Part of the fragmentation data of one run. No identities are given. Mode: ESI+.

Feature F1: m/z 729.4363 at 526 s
{"data": [[109.0994, 59], [123.1161, 42], [133.1004, 48], [137.0594, 503], [147.1227, 60], [148.9971, 80], [183.0445, 59], [184.0745, 158], [203.1432, 77], [221.1565, 92], [231.1373, 77], [249.1498, 910], [250.1557, 134], [251.1284, 44], [263.2361, 59], [267.1604, 332], [268.1655, 62], [277.1773, 241], [278.1838, 70], [323.1866, 84], [337.2721, 184], [338.2727, 69], [585.4159, 999], [586.4172, 485], [587.4233, 65], [599.5015, 57], [600.5053, 181], [601.5175, 163], [602.5134, 77], [603.4152, 172], [603.5360, 217], [604.4329, 44], [604.5356, 68], [613.4415, 265], [614.4606, 77], [726.5107, 74]]}

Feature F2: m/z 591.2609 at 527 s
{"data": [[485.2358, 34], [487.2499, 36], [529.2248, 74], [530.2294, 69], [531.2391, 102], [532.2457, 78], [533.2503, 27], [589.2455, 750], [591.2606, 999]]}

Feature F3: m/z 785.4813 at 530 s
{"data": [[133.0988, 9], [184.0732, 304], [185.0745, 19], [289.1754, 10], [315.1934, 11], [335.2605, 12], [491.2639, 26], [507.2573, 77], [508.2600, 32], [509.2688, 10], [519.2938, 56], [520.2965, 24], [533.2810, 10], [603.5276, 10], [657.5818, 13], [658.5912, 12], [783.4643, 191], [785.4809, 999]]}

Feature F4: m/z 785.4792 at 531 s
{"data": [[184.0740, 390], [185.0751, 24], [491.2625, 44], [505.2411, 30], [507.2589, 82], [508.2571, 20], [519.2942, 81], [520.2977, 25], [783.4648, 570], [785.4821, 999]]}

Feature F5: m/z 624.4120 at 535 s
{"data": [[477.9891, 37], [540.0065, 99], [558.0153, 39], [565.3657, 77], [622.0287, 999], [624.4106, 94]]}

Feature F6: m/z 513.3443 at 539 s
{"data": [[109.1031, 61], [163.1082, 53], [261.2574, 82], [289.2542, 145], [292.3016, 389], [293.3077, 118], [299.2324, 61], [310.3140, 61], [317.2485, 471], [318.2538, 119], [335.2600, 233], [363.2854, 53], [438.3221, 65], [450.3222, 999], [451.3278, 256], [452.3391, 76], [464.3344, 52], [476.3396, 580], [477.3421, 263], [478.3485, 97], [482.3473, 97], [483.3579, 58], [494.3495, 177], [510.5887, 192], [511.3383, 51], [511.5708, 64]]}

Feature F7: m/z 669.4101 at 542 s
{"data": [[81.0694, 43], [148.9967, 669], [389.1695, 153], [467.2495, 49], [521.4176, 191], [522.4238, 80], [523.4433, 45], [525.4393, 54], [543.3134, 59], [543.4030, 999], [544.4048, 446], [545.3782, 49], [545.4142, 78], [561.4175, 67], [575.5054, 73], [622.0260, 65], [667.4130, 71], [669.4147, 997]]}

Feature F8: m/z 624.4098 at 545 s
{"data": [[477.9899, 34], [540.0059, 98], [558.0177, 35], [565.3669, 31], [622.0292, 999], [624.4095, 37]]}

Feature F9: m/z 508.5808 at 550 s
{"data": [[508.5825, 999]]}

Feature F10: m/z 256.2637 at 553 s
{"data": [[70.0664, 66], [83.0844, 57], [84.0804, 52], [98.0974, 58], [238.2537, 182], [256.2618, 999]]}

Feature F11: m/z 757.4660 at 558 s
{"data": [[137.0599, 216], [183.0429, 31], [184.0732, 999], [185.0776, 75], [203.1802, 31], [231.1744, 71], [249.1846, 176], [250.1872, 31], [277.1799, 777], [278.1831, 153], [295.1890, 52], [337.2737, 114], [338.2780, 37], [351.2152, 64], [575.5003, 31], [613.4459, 779], [614.4501, 369], [615.4566, 62], [631.4597, 76]]}

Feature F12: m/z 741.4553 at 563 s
{"data": [[148.9965, 20], [277.1817, 15], [306.2795, 426], [307.2280, 26], [307.2834, 86], [308.2862, 16], [337.2751, 220], [338.2769, 39], [469.2821, 17], [491.2623, 207], [492.2643, 49], [493.2650, 14], [573.4885, 37], [574.4877, 18], [597.4874, 13], [599.5048, 16], [617.4534, 23], [741.4550, 999]]}

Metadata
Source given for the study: food metagenome
Instrument: maXis
Preparation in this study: Standard ethanol extraction; C18 reversed-phase UHPLC; Bruker maXis Impact Q-TOF, positive polarity LC-MS/MS.
Study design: Untargeted metabolomics survey of many fruits, vegetables and herbs as part of the Global FoodOmics project. Each food item is extracted with ethanol and profiled by LC-MS/MS, with solvent blanks between samples.
This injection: method: C18 RP-UHPLC, positive mode LC-MS/MS, Bruker maXis Impact; extract: ethanol; material: curly parsley
Dataset: GFOP - Food - Plate2 fruit vegetable
Keywords: Global FoodOmics, GFOP, Food, fruit, vegetable, microbiome
Accession: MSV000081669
